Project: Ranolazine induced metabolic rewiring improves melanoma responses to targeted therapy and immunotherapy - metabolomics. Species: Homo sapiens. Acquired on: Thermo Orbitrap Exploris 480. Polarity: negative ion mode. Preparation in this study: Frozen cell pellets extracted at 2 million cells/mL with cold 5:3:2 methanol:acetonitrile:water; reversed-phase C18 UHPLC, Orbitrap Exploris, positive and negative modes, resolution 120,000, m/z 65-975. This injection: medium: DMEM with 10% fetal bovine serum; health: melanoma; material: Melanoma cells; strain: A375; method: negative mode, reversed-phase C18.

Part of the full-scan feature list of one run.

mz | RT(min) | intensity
342.173 | 2.20 | 8.5e4
253.145 | 2.20 | 5.6e4
391.270 | 2.21 | 6.7e5
569.333 | 2.21 | 3.8e5
257.212 | 2.21 | 3.7e5
225.150 | 2.21 | 2.8e5
420.153 | 2.21 | 1.3e5
413.231 | 2.21 | 1.0e5
421.281 | 2.21 | 1.0e5
408.287 | 2.21 | 8.9e4
495.300 | 2.21 | 8.0e4
412.171 | 2.21 | 3.3e5
353.207 | 2.21 | 2.7e5
521.397 | 2.21 | 1.7e5
343.249 | 2.21 | 1.5e5
501.111 | 2.21 | 1.2e5
359.244 | 2.21 | 8.9e4
603.178 | 2.21 | 6.1e4
214.859 | 2.21 | 5.8e4
186.114 | 2.21 | 5.6e4
371.226 | 2.22 | 9.4e4
815.486 | 2.22 | 8.6e4
273.134 | 2.22 | 7.6e4
419.329 | 2.22 | 6.1e4
315.075 | 2.22 | 3.5e5
132.900 | 2.22 | 1.4e5
161.936 | 2.22 | 5.8e4
439.183 | 2.22 | 5.3e4
403.325 | 2.23 | 5.7e5
389.292 | 2.23 | 5.6e5
106.041 | 2.23 | 5.3e5
389.255 | 2.23 | 4.6e5
687.579 | 2.23 | 4.4e5
315.254 | 2.23 | 4.2e5
403.270 | 2.23 | 4.2e5
314.078 | 2.23 | 3.9e5
91.022 | 2.23 | 3.6e5
135.895 | 2.23 | 3.6e5
346.260 | 2.23 | 2.4e5
297.047 | 2.23 | 2.3e5
390.277 | 2.23 | 2.1e5
580.360 | 2.23 | 2.0e5
611.402 | 2.23 | 1.9e5
381.195 | 2.23 | 1.9e5
332.244 | 2.23 | 1.6e5
507.191 | 2.23 | 1.5e5
93.824 | 2.23 | 1.3e5
96.168 | 2.23 | 1.2e5
137.892 | 2.23 | 1.1e5
144.923 | 2.23 | 1.1e5
940.567 | 2.23 | 1.1e5
545.264 | 2.23 | 1.1e5
387.276 | 2.23 | 8.5e4
963.491 | 2.23 | 8.3e4
270.216 | 2.23 | 7.8e4
129.092 | 2.23 | 7.2e4
271.119 | 2.23 | 6.9e4
87.801 | 2.23 | 6.0e4
641.091 | 2.23 | 5.7e4
879.214 | 2.23 | 5.7e4
227.399 | 2.23 | 5.1e5
502.081 | 2.23 | 5.0e5
449.295 | 2.23 | 4.8e5
299.223 | 2.23 | 4.6e5
391.289 | 2.23 | 4.5e5
306.197 | 2.23 | 4.1e5
579.357 | 2.23 | 3.2e5
617.482 | 2.23 | 2.8e5
597.021 | 2.23 | 2.7e5
405.304 | 2.23 | 2.4e5
385.260 | 2.23 | 2.3e5
426.187 | 2.23 | 2.3e5
504.078 | 2.23 | 1.8e5
95.952 | 2.23 | 1.6e5
97.328 | 2.23 | 1.3e5
563.380 | 2.23 | 1.2e5
281.249 | 2.23 | 1.1e5
347.263 | 2.23 | 9.8e4
373.278 | 2.23 | 9.4e4
96.064 | 2.23 | 7.6e4
417.304 | 2.23 | 7.1e4
931.553 | 2.23 | 6.5e4
590.267 | 2.23 | 6.5e4
393.286 | 2.23 | 5.9e4
405.312 | 2.23 | 5.4e4
524.278 | 2.24 | 2.5e5
611.037 | 2.24 | 1.9e5
325.239 | 2.24 | 1.6e5
378.301 | 2.24 | 1.1e5
131.035 | 2.24 | 8.6e4
183.139 | 2.24 | 8.1e4
401.273 | 2.24 | 6.3e4
615.012 | 2.24 | 2.0e5
632.002 | 2.24 | 1.9e5
374.140 | 2.24 | 1.3e5
597.001 | 2.24 | 1.1e5
409.262 | 2.24 | 9.8e4
831.675 | 2.24 | 9.1e4
341.252 | 2.24 | 6.4e4
563.249 | 2.24 | 5.5e4
